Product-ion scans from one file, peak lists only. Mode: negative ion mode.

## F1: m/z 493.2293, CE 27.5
# SMALL
493.230 289.166 89.023 83.013 99.007 284.033 255.029 159.029 369.101 95.013 87.008 452.223 119.034 57.033
# LARGE
59.013 71.013 101.023 451.218 85.028 113.023 161.045 73.028

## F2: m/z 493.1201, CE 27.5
# SMALL
192.006 87.008 89.023 99.008 149.024 95.013 121.029 72.992 123.044 193.014 181.050 137.023 123.008 139.039 124.016
# LARGE
267.072 113.023 85.028 71.013 59.013 249.062 75.008

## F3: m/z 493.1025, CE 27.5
# SMALL
164.986 71.013 79.956 148.990 59.013 85.028 78.985 89.023 87.008 88.987 125.023 134.037 101.023 134.975 206.996 152.986 75.007
# LARGE
493.102 80.964 317.055 94.980 225.007

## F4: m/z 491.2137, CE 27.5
# SMALL
101.023 89.023 85.028 267.072 75.008 125.024 73.028 283.061 72.992 405.213 83.013 178.998 151.003 161.045 463.123 95.013 249.061
# LARGE
59.013 71.013 259.061 387.202 113.023

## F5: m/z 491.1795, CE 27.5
# SMALL
71.013 113.023 85.028 249.061 267.072 259.061 75.007 99.008 473.165 87.008 125.023 287.056 60.016 89.023 116.927 179.107 72.992 57.033 73.028 95.013
# LARGE
59.013 491.176

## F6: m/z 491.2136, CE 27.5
# SMALL
165.128 71.013 113.023 85.028 155.026 227.128 459.188 184.142 281.088 263.077 301.166 101.023 449.275 415.196 87.007 431.267 287.223 174.016 209.118
# LARGE
183.138 491.214 59.013

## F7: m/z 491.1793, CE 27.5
# SMALL
71.013 249.062 85.028 75.007 267.073 99.008 137.096 87.008 315.145 181.086 89.023 72.992 473.167 179.107 95.012 197.117 57.033 431.155 429.174
# LARGE
491.177 59.013 113.023

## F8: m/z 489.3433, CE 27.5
# SMALL
101.023 83.013 213.185 95.013 161.045 73.028 299.259 99.008 197.154 143.034 447.223 89.023 125.023 69.033 97.028
# LARGE
489.343 71.013 113.023 85.028 59.013 345.301 57.033

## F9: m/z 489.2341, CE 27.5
# SMALL
71.013 387.205 101.024 429.215
# LARGE
59.013

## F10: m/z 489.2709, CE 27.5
# SMALL
71.012 429.249 101.023 85.028 89.023 229.143 447.260 113.023 171.102 211.133 327.217 309.208 155.107 291.197 75.008 135.044 73.028 72.992 152.071 134.036
# LARGE
59.013 489.270

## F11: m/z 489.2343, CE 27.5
# SMALL
149.045 447.223 489.231 85.028 161.045 203.056 131.034 119.034 83.013 143.034 125.023 155.034 72.992 95.013
# LARGE
59.013 99.008 71.013 89.023 191.055 73.028 113.023 101.023

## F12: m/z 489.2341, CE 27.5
# SMALL
315.181 99.008 161.045 89.023 83.013 448.225 95.013 57.033 143.035 125.023 55.018 159.028 97.028 345.301
# LARGE
59.013 71.013 447.223 489.233 101.023 73.028 85.028 113.023

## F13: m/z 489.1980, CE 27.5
# SMALL
267.072 71.013 113.023 85.028 101.023 249.062 75.008 73.028 89.023 87.008 99.008 408.727 72.992 95.012 68.998 220.028 415.377 109.028 311.896 197.776 69.003
# LARGE
59.013

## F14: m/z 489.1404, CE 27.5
# SMALL
99.008 249.061 101.023 75.008 225.055 136.987 177.128 89.023 447.218 221.117 73.028
# LARGE
59.013 327.051 311.020 312.027 283.025 71.013 267.072 241.086 113.023 195.138 85.028

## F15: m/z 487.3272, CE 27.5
# SMALL
213.186 95.013 99.008 89.023 57.033 143.034 375.239 159.029 87.008 197.154 125.023
# LARGE
71.013 113.023 85.028 101.023 487.328 59.013 161.045 73.028 83.013 93.070 357.228

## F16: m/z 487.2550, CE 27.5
# SMALL
71.013 73.028 101.023 113.023 89.023 469.245 85.028 445.243 83.013 193.065 427.232 119.034 161.044 72.992 99.008 265.181 95.013 287.140 75.008 60.016
# LARGE
59.013 487.255

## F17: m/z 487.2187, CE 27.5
# SMALL
71.013 101.023 113.023 297.134 357.156 89.023 73.028 315.145 367.176 85.028 87.007 161.045 349.164 369.156 60.016 119.034 327.145
# LARGE
59.013

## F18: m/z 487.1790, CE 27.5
# SMALL
128.034 119.049 146.045 341.110 71.013 109.040 125.035 59.012 84.044 163.039 74.023 102.055 75.007 89.023 101.071 146.064 101.023 98.024 82.029 324.671
# LARGE
145.061 127.050

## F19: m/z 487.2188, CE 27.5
# SMALL
265.145 71.013 99.008 73.028 101.023 89.023 205.123 113.023 149.045 85.028 191.056 223.133 161.045 152.035 83.013 60.016 249.062 119.034 203.056 267.073
# LARGE
59.013

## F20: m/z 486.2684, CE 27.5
# SMALL
338.221 486.270 163.112 187.112 147.080 309.222 149.096 89.043 280.147 161.096 307.170
# LARGE
337.217 88.039

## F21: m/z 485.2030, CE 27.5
# SMALL
147.029 73.028 237.149 101.023 57.033 201.128 175.076 151.075 129.018 109.028 136.052 83.013 113.024 263.131 141.091 443.191
# LARGE
85.028 485.202 59.013 191.019 219.139 71.013

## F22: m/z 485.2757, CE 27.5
# SMALL
249.187 60.016
# LARGE
59.013

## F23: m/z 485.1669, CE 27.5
# SMALL
443.156 59.013 485.166 191.019 71.013 151.003 135.044 150.063 99.008 147.029 113.023 57.033 101.023 287.057 73.028 89.023 129.018 449.110 83.013
# LARGE
149.060 134.036 85.028

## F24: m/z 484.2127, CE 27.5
# SMALL
288.066 58.028 177.033 86.024 146.045 87.055 135.056 167.045 141.066 307.078 153.066 59.013
# LARGE
306.077 143.045 128.034 272.089 254.078 160.007 74.023 99.055 210.088 179.046

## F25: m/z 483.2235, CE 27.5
# SMALL
135.029 75.007 87.008 173.008 275.202 59.013 112.011 67.018 171.102 57.033 89.023 195.139 294.216 309.207
# LARGE
111.008 293.212

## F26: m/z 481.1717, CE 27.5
# SMALL
71.012 150.032 284.033 121.029 113.024 101.024 85.028 109.029 267.073 87.008 255.031 89.023 259.098 439.218 75.008 73.028 242.090 122.037 83.013
# LARGE
241.087 149.024 59.013

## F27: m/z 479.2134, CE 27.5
# SMALL
59.012 199.133 71.012 125.023 163.112 101.023 125.096 89.023 317.066 113.023 289.072 97.028 151.003 85.028 287.149 253.093
# LARGE
479.213 225.113 243.123 207.102 99.008 181.123

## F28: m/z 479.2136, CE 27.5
# SMALL
113.023 73.028 305.160 99.008 299.092 125.023 89.023 161.045 347.171 143.107 83.013 151.003 317.031 75.008 438.209 153.019
# LARGE
59.013 437.203 479.215 71.013 101.023 85.028

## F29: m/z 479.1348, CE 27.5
# SMALL
148.016 227.035 133.029 59.013 241.050 78.958 108.020 201.055 293.213 161.023 479.137 199.040
# LARGE
269.046 135.044 270.053 311.223 153.018 134.036 271.061 91.018 135.008 180.006

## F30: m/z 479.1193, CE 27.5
# SMALL
151.003 152.010 59.013 153.019 331.083 230.057 124.016 95.013 274.048 107.013 137.023 290.076 71.012 479.119 83.013 245.082
# LARGE
289.072 125.023 317.065 313.072 451.125 178.998

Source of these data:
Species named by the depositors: Sesbania cannabina
Acquired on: Q Exactive
Dataset: Reference metabolome of Sesbania cannabina, several tissues, redundant spectra removed
